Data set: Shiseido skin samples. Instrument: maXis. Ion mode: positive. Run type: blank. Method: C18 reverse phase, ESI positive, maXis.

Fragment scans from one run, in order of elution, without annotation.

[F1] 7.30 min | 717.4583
# mass/charge	I(rel)
717.454	100
715.468	22
715.417	11
714.467	8
558.282	6
547.354	6
545.348	6
439.355	6
414.261	6
405.226	6
401.227	5
337.206	6
311.197	5
227.125	5

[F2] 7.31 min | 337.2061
# mass/charge	I(rel)
337.209	100
334.126	5
330.705	6
321.215	7
319.200	22
319.155	4
311.075	5
273.101	6
265.250	4
259.215	5
245.069	4
193.126	4
191.001	4
181.052	8

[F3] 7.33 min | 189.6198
# mass/charge	I(rel)
187.126	26
181.109	15
180.115	24
178.110	100
169.106	42
144.980	23
135.114	20
95.091	28
83.088	40
81.071	25

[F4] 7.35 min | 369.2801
# mass/charge	I(rel)
369.277	100
365.290	7
350.726	6
349.728	6
348.683	7
344.217	6
315.212	5
240.111	6
231.057	5
229.074	8
223.131	11
203.062	7
151.134	7
149.080	5

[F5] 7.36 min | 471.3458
# mass/charge	I(rel)
471.346	100
469.330	27
453.366	8
434.247	7
376.251	7
337.304	6
274.070	6
273.103	7
269.173	6
225.089	6
199.031	6
189.168	6
167.110	7
104.104	7

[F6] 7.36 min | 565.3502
# mass/charge	I(rel)
565.351	100
563.378	37
562.340	7
545.426	7
505.323	9
433.246	9
426.214	9
391.265	8
293.210	8
265.202	8
236.127	10
195.106	11
181.122	9
159.081	10

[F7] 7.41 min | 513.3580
# mass/charge	I(rel)
513.363	100
511.370	95
511.336	47
510.385	36
451.216	34
345.191	29
335.213	29
311.129	26
292.163	27
267.116	27
249.115	26
243.135	27
227.063	35
125.096	31

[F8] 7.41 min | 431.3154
# mass/charge	I(rel)
431.315	100
429.298	91
411.744	53
404.223	30
351.169	32
321.237	42
304.163	38
301.089	39
279.154	38
245.074	27
237.234	33
221.163	31
191.072	36
97.069	34

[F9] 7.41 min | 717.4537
# mass/charge	I(rel)
717.450	100
715.471	70
715.435	81
673.432	14
545.360	13
543.385	12
425.327	15
417.231	14
401.253	15
369.246	16
363.225	12
283.084	17
260.131	12
226.079	11

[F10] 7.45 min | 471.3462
# mass/charge	I(rel)
471.344	100
469.336	11
469.307	7
454.257	6
419.744	5
380.216	5
373.230	5
253.080	6
251.169	6
195.142	5
177.035	6
171.114	6
158.111	5
103.083	6

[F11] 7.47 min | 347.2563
# mass/charge	I(rel)
347.254	100
345.236	13
313.168	7
245.089	5
233.154	5
219.096	7
217.080	7
211.079	5
191.976	5
191.175	6
187.148	10
139.053	8
113.078	6
101.058	7

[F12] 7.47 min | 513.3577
# mass/charge	I(rel)
513.356	100
511.405	15
511.342	48
510.349	12
453.332	11
451.494	9
425.219	11
417.292	8
353.185	9
321.242	14
263.090	9
206.085	9
191.180	16
141.052	8

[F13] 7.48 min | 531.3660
# mass/charge	I(rel)
531.369	100
529.365	30
524.883	11
507.510	13
501.291	10
453.770	12
425.306	11
371.266	10
321.242	32
317.155	12
306.189	10
223.116	11
213.108	11
193.117	12

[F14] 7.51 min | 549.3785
# mass/charge	I(rel)
549.373	100
547.364	48
531.826	12
509.362	10
410.225	12
377.275	10
369.185	12
353.188	12
321.243	13
319.101	11
259.091	13
218.156	11
211.984	11
205.126	12

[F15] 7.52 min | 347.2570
# mass/charge	I(rel)
347.256	100
345.238	10
331.883	5
327.283	7
326.201	5
318.153	4
291.886	4
267.090	5
254.938	4
245.062	5
215.190	6
187.060	4
129.037	5
105.071	6

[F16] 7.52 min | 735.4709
# mass/charge	I(rel)
735.471	100
733.546	17
733.469	58
732.463	18
547.365	10
487.286	8
428.261	9
413.214	7
391.206	9
336.191	8
335.184	8
279.165	10
279.122	9
173.111	7

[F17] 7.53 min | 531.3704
# mass/charge	I(rel)
531.364	100
529.372	27
529.345	30
528.422	9
485.293	10
480.478	10
468.359	9
454.259	15
439.287	10
375.217	9
367.191	9
321.240	10
233.114	25
141.129	9

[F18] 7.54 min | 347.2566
# mass/charge	I(rel)
347.256	100
331.306	4
326.195	3
322.837	2
313.291	2
313.222	4
303.370	2
263.098	2
255.174	1
227.174	2
213.039	2
173.130	2
135.113	2
93.069	3

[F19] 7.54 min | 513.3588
# mass/charge	I(rel)
513.353	100
511.378	22
511.344	25
438.269	10
367.209	9
325.268	11
323.249	9
321.236	12
311.200	8
271.208	13
258.127	8
217.195	11
192.050	10
161.135	11

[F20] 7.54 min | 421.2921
# mass/charge	I(rel)
421.291	100
401.749	10
399.716	10
395.252	10
324.185	9
323.253	11
306.144	10
237.099	9
227.067	9
189.026	10
185.093	14
171.118	10
163.150	10
125.092	10

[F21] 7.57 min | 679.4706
# mass/charge	I(rel)
677.438	100
676.448	59
663.445	26
391.282	18
347.219	17
333.212	23
318.171	16
313.283	17
263.234	26
257.132	19
239.058	21
211.100	23
184.076	29
169.094	16

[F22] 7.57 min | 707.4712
# mass/charge	I(rel)
707.468	100
705.483	73
705.455	75
704.454	27
704.362	10
674.446	9
663.468	9
547.362	11
537.313	9
521.308	9
519.377	11
505.335	10
361.203	9
217.141	15

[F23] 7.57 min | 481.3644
# mass/charge	I(rel)
481.367	100
479.768	17
479.342	30
478.328	16
422.309	14
385.291	12
356.208	11
356.179	21
305.676	11
299.203	11
150.144	12
141.126	11
141.098	12
97.065	22

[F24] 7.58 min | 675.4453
# mass/charge	I(rel)
675.443	100
673.438	36
559.367	9
517.345	9
486.354	10
453.337	10
401.226	8
377.245	8
351.261	8
337.237	9
319.228	10
267.163	8
163.144	10
104.110	8

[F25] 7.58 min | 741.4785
# mass/charge	I(rel)
741.478	100
739.496	84
738.548	23
738.460	43
737.498	24
721.448	20
649.399	37
565.416	26
485.310	29
410.360	20
401.827	19
294.155	19
219.129	23
151.112	21

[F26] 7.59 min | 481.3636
# mass/charge	I(rel)
481.361	100
479.358	17
479.340	20
478.349	7
433.258	5
423.318	5
313.220	5
280.225	6
207.106	10
195.106	8
183.054	6
153.089	5
143.079	6
109.100	5

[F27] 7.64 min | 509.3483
# mass/charge	I(rel)
509.347	100
507.361	26
506.377	7
451.348	4
449.339	10
409.230	4
319.228	4
311.208	3
208.109	4
169.122	6
153.137	4
135.083	4
133.098	4
99.045	5

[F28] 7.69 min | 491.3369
# mass/charge	I(rel)
491.333	100
489.347	16
421.293	19
405.275	9
350.210	9
279.124	10
278.228	10
232.093	9
228.087	10
197.100	9
191.108	9
175.112	9
137.135	10
133.105	13

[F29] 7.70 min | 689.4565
# mass/charge	I(rel)
689.456	100
687.449	54
686.434	10
408.354	10
367.159	9
361.153	10
354.215	11
349.209	9
339.288	10
291.198	13
245.138	14
228.153	9
228.130	11
195.102	10

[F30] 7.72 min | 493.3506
# mass/charge	I(rel)
493.349	100
491.371	12
491.329	28
490.319	6
477.362	8
455.297	6
447.306	6
422.307	8
357.243	8
293.214	7
148.116	6
135.079	9
111.044	6
85.064	7

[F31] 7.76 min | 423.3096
# mass/charge	I(rel)
423.307	100
421.338	14
421.233	11
412.305	10
296.087	10
285.256	11
199.150	10
177.169	9
161.133	9
143.070	9
135.117	9
133.104	11
133.068	11
121.099	11

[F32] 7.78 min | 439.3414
# mass/charge	I(rel)
439.343	100
437.322	31
427.253	7
420.230	6
397.235	7
394.838	8
313.270	7
313.179	6
280.200	7
273.272	7
252.130	10
178.085	6
177.124	7
139.112	8

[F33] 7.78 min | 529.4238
# mass/charge	I(rel)
529.424	100
527.405	15
527.336	5
526.374	9
514.869	5
511.388	7
479.277	4
451.362	8
413.259	4
233.149	6
227.126	10
216.185	4
209.118	8
95.086	5

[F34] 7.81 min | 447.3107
# mass/charge	I(rel)
447.308	100
445.366	29
445.316	7
445.270	11
427.360	13
409.346	6
381.347	5
379.733	6
321.655	5
311.236	7
245.221	6
233.157	7
203.147	6
197.102	5

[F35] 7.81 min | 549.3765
# mass/charge	I(rel)
549.383	100
547.394	28
546.396	8
436.781	6
359.219	13
271.175	5
265.121	4
219.063	6
211.096	13
190.095	5
167.107	7
151.112	4
147.117	5
113.069	5

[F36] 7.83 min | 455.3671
# mass/charge	I(rel)
453.370	100
453.335	53
375.293	26
336.301	27
299.251	23
283.253	23
243.207	22
233.065	22
215.146	23
187.148	30
181.123	40
139.112	39
137.132	27
96.054	21

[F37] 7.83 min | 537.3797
# mass/charge	I(rel)
537.378	100
535.442	13
535.364	62
534.342	9
521.414	7
292.277	8
264.167	7
259.159	7
221.250	7
198.118	7
195.141	7
185.075	8
119.079	10
81.068	7

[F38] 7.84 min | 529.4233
# mass/charge	I(rel)
529.423	100
527.409	49
509.381	13
483.380	4
451.364	4
407.333	7
357.238	4
339.305	4
329.253	4
253.254	4
245.136	6
227.128	6
199.156	5
163.147	4

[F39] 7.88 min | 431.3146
# mass/charge	I(rel)
431.313	100
414.373	7
408.124	5
395.364	9
393.302	4
350.297	4
321.240	6
300.879	5
268.214	6
145.078	4
137.138	6
125.136	6
125.101	6
95.084	4

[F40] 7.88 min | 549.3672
# mass/charge	I(rel)
549.367	100
547.393	35
547.352	16
546.382	7
529.485	5
516.376	5
504.328	5
497.405	7
493.355	7
339.170	5
277.142	8
134.073	6
109.103	5
81.066	5

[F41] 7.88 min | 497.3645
# mass/charge	I(rel)
497.358	100
495.351	48
495.282	16
482.408	13
482.215	13
463.376	13
439.328	22
400.299	20
399.288	14
381.279	24
295.236	14
166.094	14
145.107	17
109.107	16

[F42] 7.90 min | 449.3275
# mass/charge	I(rel)
449.323	100
447.386	6
447.346	12
447.305	10
439.268	8
424.273	5
415.322	5
403.318	6
352.818	6
235.126	6
193.122	12
191.102	8
159.115	6
151.074	6

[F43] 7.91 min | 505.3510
# mass/charge	I(rel)
505.353	100
503.336	44
502.355	13
472.375	10
468.829	9
445.321	11
357.718	13
305.208	9
269.140	10
249.113	11
175.108	11
142.101	9
108.016	9
95.051	10

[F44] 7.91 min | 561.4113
# mass/charge	I(rel)
561.412	100
559.396	55
558.399	13
428.322	8
349.267	9
326.197	8
264.165	8
263.163	51
261.146	8
249.112	7
229.123	8
223.064	7
196.067	8
177.167	7

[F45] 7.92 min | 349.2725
# mass/charge	I(rel)
349.272	100
347.291	5
333.159	4
213.043	6
207.072	5
195.020	4
136.121	2
131.086	8

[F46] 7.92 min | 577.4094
# mass/charge	I(rel)
577.412	100
575.400	40
503.344	9
379.173	10
364.771	9
349.232	13
331.224	10
281.172	8
277.235	9
263.164	44
253.106	9
161.137	9
148.116	10
133.082	8

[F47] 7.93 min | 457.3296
# mass/charge	I(rel)
457.328	100
455.351	12
455.309	6
439.348	6
407.203	8
313.267	8
287.203	6
263.205	6
240.255	5
207.168	7
163.066	6
146.980	7
109.067	6
95.084	5

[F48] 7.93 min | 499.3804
# mass/charge	I(rel)
499.375	100
497.365	41
481.399	16
481.345	6
329.194	7
318.672	6
233.078	9
207.058	5
191.104	7
161.082	7
147.110	5
143.107	8
141.087	5
111.114	5

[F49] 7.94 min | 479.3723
# mass/charge	I(rel)
479.369	100
477.338	7
477.321	6
442.255	6
363.158	4
341.191	6
314.275	5
224.130	9
224.099	7
223.131	55
195.139	7
147.080	4
135.079	4
97.063	5

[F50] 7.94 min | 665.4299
# mass/charge	I(rel)
665.431	100
663.456	65
662.437	10
649.453	6
646.450	6
630.429	6
493.357	6
423.376	6
419.330	6
353.228	7
295.193	8
211.094	8
177.166	6
121.102	6

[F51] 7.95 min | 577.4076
# mass/charge	I(rel)
577.407	100
575.432	15
575.390	34
478.355	9
431.246	12
379.270	13
307.199	8
280.155	9
279.197	9
277.169	8
264.166	13
263.162	22
209.158	11
191.105	9

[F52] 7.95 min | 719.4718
# mass/charge	I(rel)
719.473	100
717.481	90
716.515	13
716.466	19
675.450	9
671.453	10
547.362	9
477.295	10
417.220	12
375.249	11
289.136	9
226.155	9
221.108	9
91.056	11

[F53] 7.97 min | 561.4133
# mass/charge	I(rel)
559.398	100
427.317	12
409.252	12
379.230	11
264.164	29
263.163	84
251.130	14
249.148	15
245.172	13
235.128	14
233.114	13
149.135	12
123.040	12
110.105	13

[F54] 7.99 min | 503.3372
# mass/charge	I(rel)
503.337	100
501.369	15
500.378	17
462.327	5
385.256	4
379.284	15
269.159	4
249.108	8
227.128	5
223.097	4
205.086	7
167.103	5
147.041	45
121.100	4

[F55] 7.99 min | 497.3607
# mass/charge	I(rel)
497.362	100
495.354	40
494.357	20
441.330	6
439.318	27
382.284	12
381.280	29
321.241	6
295.232	7
267.270	9
227.125	10
193.157	6
189.164	7
95.054	7

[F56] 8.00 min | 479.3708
# mass/charge	I(rel)
477.356	100
435.326	9
365.274	10
346.229	8
235.125	10
223.133	29
209.173	9
209.121	11
207.136	8
153.142	10
127.075	10
111.083	17
111.044	8
109.063	10

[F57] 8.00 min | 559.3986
# mass/charge	I(rel)
559.396	100
557.383	25
556.404	6
509.325	7
457.334	8
421.213	5
413.348	6
349.262	6
347.216	5
323.256	6
263.162	34
235.128	6
181.104	5
175.149	5

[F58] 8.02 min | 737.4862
# mass/charge	I(rel)
737.489	100
735.489	97
734.529	28
734.483	14
733.496	15
718.438	10
579.410	12
563.421	12
505.346	11
463.352	10
319.190	10
265.107	14
191.104	15
85.057	11

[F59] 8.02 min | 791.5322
# mass/charge	I(rel)
791.528	100
789.515	73
788.556	20
787.522	17
771.498	9
542.066	10
533.382	10
480.306	10
475.335	9
335.146	8
317.209	10
281.136	14
184.075	54
111.058	9

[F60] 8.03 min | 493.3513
# mass/charge	I(rel)
493.351	100
491.339	16
490.356	5
395.282	5
351.340	5
280.087	4
247.172	5
235.128	7
223.087	4
209.144	5
193.118	4
163.145	4
163.076	5
87.050	4

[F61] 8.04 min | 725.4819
# mass/charge	I(rel)
725.488	100
723.476	50
722.493	22
721.486	9
708.711	7
706.395	5
479.305	10
415.282	8
348.128	7
286.149	6
251.128	5
195.094	8
143.067	7
126.090	6

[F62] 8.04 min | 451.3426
# mass/charge	I(rel)
451.339	100
449.326	45
390.332	5
386.896	4
297.281	3
297.176	4
294.290	4
187.145	4
179.111	4
178.064	4
151.073	4
129.073	3
109.062	4
95.082	5

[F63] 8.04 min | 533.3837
# mass/charge	I(rel)
533.381	100
531.369	53
531.314	5
398.702	6
257.117	6
251.124	6
235.127	6
209.076	5
192.140	5
191.147	5
168.044	7
149.133	5
125.098	5
95.049	7

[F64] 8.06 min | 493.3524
# mass/charge	I(rel)
493.350	100
491.361	11
446.330	3
414.299	3
362.295	2
338.878	2
271.201	3
241.176	2
233.092	2
222.087	3
218.210	3
215.172	2
193.092	2
110.035	3

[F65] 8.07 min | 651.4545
# mass/charge	I(rel)
649.448	100
648.460	6
481.346	7
479.353	11
423.291	5
417.748	6
387.259	6
267.155	9
261.163	6
227.092	7
211.106	6
197.074	5
135.115	5
83.049	6

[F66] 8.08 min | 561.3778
# mass/charge	I(rel)
561.376	100
559.402	20
558.385	2
349.275	2
319.226	4
313.278	2
305.135	3
264.162	2
263.163	7
261.140	2
249.111	20
233.108	2
228.038	2
206.138	2

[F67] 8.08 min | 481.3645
# mass/charge	I(rel)
481.366	100
479.369	16
469.831	5
467.387	5
465.358	17
401.769	7
305.207	7
229.138	5
167.162	6
149.098	7
149.077	6
125.088	6
115.074	6
91.052	5

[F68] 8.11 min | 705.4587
# mass/charge	I(rel)
705.453	100
703.489	47
702.477	12
702.437	7
701.499	7
689.442	5
533.410	4
531.373	4
449.331	5
379.268	4
335.182	5
176.118	4
148.122	4
142.064	4

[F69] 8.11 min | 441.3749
# mass/charge	I(rel)
441.369	100
425.376	11
417.252	15
314.258	13
293.204	9
282.081	12
233.193	17
217.193	9
215.187	10
202.161	8
141.055	9
137.121	8
119.084	8
109.101	14

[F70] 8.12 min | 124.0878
# mass/charge	I(rel)
124.145	1
124.086	100
123.090	12

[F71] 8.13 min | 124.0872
# mass/charge	I(rel)
124.086	100
123.096	12

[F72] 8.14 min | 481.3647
# mass/charge	I(rel)
481.368	100
479.369	20
478.371	11
291.160	7
277.215	7
249.064	8
204.980	7
187.147	8
182.104	6
175.077	6
143.087	7
139.109	6
109.101	7
109.058	7

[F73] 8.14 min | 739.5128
# mass/charge	I(rel)
739.513	100
737.495	18
736.548	5
736.472	7
735.504	6
694.483	4
601.406	3
565.436	3
563.318	3
493.316	3
483.370	4
483.264	4
431.285	3
401.241	3

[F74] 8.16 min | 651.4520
# mass/charge	I(rel)
651.446	100
649.439	87
648.431	7
491.370	5
477.314	5
467.384	6
462.328	5
461.328	7
397.211	6
395.208	11
369.222	6
307.152	5
295.180	7
97.065	6

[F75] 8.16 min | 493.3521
# mass/charge	I(rel)
493.349	100
491.374	33
491.333	25
490.358	9
405.299	10
339.274	11
267.273	8
215.180	9
195.148	11
191.103	16
161.094	8
140.984	9
133.102	9
95.084	12

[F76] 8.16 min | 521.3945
# mass/charge	I(rel)
519.474	7
519.367	100
519.322	7
500.175	9
479.408	7
431.519	8
268.219	7
236.129	7
235.176	11
225.122	7
211.130	7
172.115	8
125.107	8
99.043	7

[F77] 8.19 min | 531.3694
# mass/charge	I(rel)
531.365	100
529.391	20
528.395	20
511.412	4
457.340	5
431.309	4
405.301	4
381.291	4
277.141	7
261.183	5
233.114	8
193.115	5
189.106	4
141.047	5

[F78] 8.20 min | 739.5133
# mass/charge	I(rel)
739.513	100
737.490	22
736.518	8
736.451	4
722.468	3
647.472	3
565.431	3
550.434	3
493.331	4
245.111	4
227.123	4
223.133	4
211.117	3
205.120	3

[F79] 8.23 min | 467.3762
# mass/charge	I(rel)
467.372	100
465.359	7
465.330	6
418.225	7
368.218	10
353.256	7
311.293	6
277.144	7
265.168	6
175.117	7
171.119	12
163.113	6
157.105	7
95.083	7

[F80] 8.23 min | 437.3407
# mass/charge	I(rel)
435.306	100
396.284	77
385.081	90
357.240	71
352.221	82
326.271	69
298.274	88
290.214	88
247.048	73
205.156	90
201.170	92
193.156	100
135.080	87
109.104	71

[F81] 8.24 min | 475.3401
# mass/charge	I(rel)
475.345	100
473.362	69
473.324	69
427.355	14
405.283	16
367.249	15
305.181	13
299.182	16
235.089	28
233.072	13
221.111	16
175.112	14
171.017	20
96.088	15

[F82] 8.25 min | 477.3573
# mass/charge	I(rel)
477.353	100
475.411	4
475.371	16
474.362	6
474.253	4
277.174	4
229.164	6
223.107	4
221.224	4
221.113	8
205.153	4
175.118	3
103.073	3
81.075	4

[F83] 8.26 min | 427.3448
# mass/charge	I(rel)
425.376	94
411.370	81
409.338	90
407.364	68
343.316	81
303.301	64
270.236	93
219.214	100
199.161	60
161.128	69
159.114	68
127.074	97
112.044	66
111.084	61

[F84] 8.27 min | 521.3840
# mass/charge	I(rel)
521.383	100
519.367	46
453.360	6
319.227	6
265.140	7
257.232	4
221.086	4
209.115	6
181.122	4
177.159	4
176.151	4
138.035	5
123.039	6
93.069	8

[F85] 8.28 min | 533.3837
# mass/charge	I(rel)
533.382	100
531.361	22
454.279	3
339.294	3
277.150	4
263.162	2
221.195	2
221.109	5
217.111	3
199.091	2
195.097	3
165.056	2
137.099	3
93.070	2

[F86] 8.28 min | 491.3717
# mass/charge	I(rel)
491.368	100
489.353	15
489.316	3
488.354	4
363.207	3
362.152	4
281.138	3
236.131	11
235.130	50
231.099	3
177.128	3
175.117	4
111.119	4
99.044	3

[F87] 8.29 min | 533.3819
# mass/charge	I(rel)
533.380	100
531.365	16
491.366	2
297.308	2
279.151	3
278.141	3
277.137	3
221.115	3
184.037	2
183.068	2
179.116	2
177.180	2
166.072	2
121.101	2

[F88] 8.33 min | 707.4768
# mass/charge	I(rel)
707.481	100
705.477	100
704.503	11
704.463	20
689.471	9
604.411	8
522.386	8
423.235	8
395.221	9
378.311	8
361.244	8
321.173	8
211.130	9
181.124	14

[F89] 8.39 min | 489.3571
# mass/charge	I(rel)
489.354	100
487.335	8
486.809	3
442.427	2
308.903	2
251.125	2
235.129	15
234.118	10
233.116	47
195.105	3
178.126	3
167.105	3
146.113	3
97.099	3

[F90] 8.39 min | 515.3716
# mass/charge	I(rel)
515.370	100
513.427	4
513.360	14
512.409	5
272.215	3
261.148	13
259.130	5
251.128	3
235.130	9
234.119	6
233.113	45
194.124	3
137.095	3
117.071	3

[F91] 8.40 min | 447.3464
# mass/charge	I(rel)
447.343	100
445.323	27
417.327	12
387.364	10
379.247	11
287.242	11
213.164	11
191.103	34
181.127	13
177.141	11
177.085	9
145.097	9
137.056	13
98.067	12
